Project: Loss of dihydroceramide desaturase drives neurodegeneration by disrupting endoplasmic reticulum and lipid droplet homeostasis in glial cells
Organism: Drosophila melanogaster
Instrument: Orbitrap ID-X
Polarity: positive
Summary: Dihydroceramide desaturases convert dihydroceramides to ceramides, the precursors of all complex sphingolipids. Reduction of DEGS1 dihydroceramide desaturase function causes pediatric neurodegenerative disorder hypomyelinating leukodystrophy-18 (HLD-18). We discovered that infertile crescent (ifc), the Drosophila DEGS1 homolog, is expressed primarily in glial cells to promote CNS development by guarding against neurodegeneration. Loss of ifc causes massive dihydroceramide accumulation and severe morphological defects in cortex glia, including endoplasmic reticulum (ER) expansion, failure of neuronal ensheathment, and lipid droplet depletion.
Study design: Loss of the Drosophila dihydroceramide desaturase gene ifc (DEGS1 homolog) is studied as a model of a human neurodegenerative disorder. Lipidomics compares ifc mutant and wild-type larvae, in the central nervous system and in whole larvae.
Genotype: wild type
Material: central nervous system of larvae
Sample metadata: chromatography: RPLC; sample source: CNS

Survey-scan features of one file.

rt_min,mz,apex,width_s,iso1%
15.67,708.568,1.3e5,4,-
15.67,758.644,1.3e5,8,-
15.67,1185.810,1.1e5,2,-
15.67,876.652,1.1e5,7,-
15.67,776.639,7.5e4,4,-
15.67,986.488,7.2e4,11,-
15.67,1008.472,6.8e4,7,-
15.67,1034.797,6.1e4,6,-
15.67,887.669,4.6e4,7,-
15.68,847.680,9.9e4,8,-
15.68,605.541,8.6e4,7,-
15.68,711.518,8.2e4,4,-
15.68,777.643,6.5e4,3,-
15.68,1125.801,5.9e4,3,-
15.68,892.542,4.4e4,4,-
15.69,734.593,2.0e5,4,62
15.69,1470.049,1.4e5,6,106
15.69,808.587,1.3e5,12,37
15.69,793.031,9.1e4,2,-
15.69,852.638,7.5e4,6,-
15.69,1174.818,6.7e4,3,-
15.69,891.670,6.0e4,3,-
15.69,950.668,5.3e4,2,-
15.69,744.012,5.0e4,7,-
15.69,846.677,3.0e5,7,-
15.69,832.507,2.4e5,9,52
15.69,532.411,2.2e5,3,-
15.69,826.491,1.4e5,3,54
15.69,964.507,1.2e5,7,66
15.69,203.081,5.2e4,13,-
15.69,718.539,4.6e4,2,-
15.69,712.519,4.3e4,3,-
15.70,840.655,3.1e5,5,57
15.70,875.648,1.7e5,6,-
15.70,1035.800,6.4e4,6,-
15.71,987.491,6.1e4,3,-
15.71,1478.541,5.4e4,3,-
15.72,889.664,1.4e5,7,58
15.72,1216.770,9.0e4,5,-
15.72,737.570,5.5e4,3,-
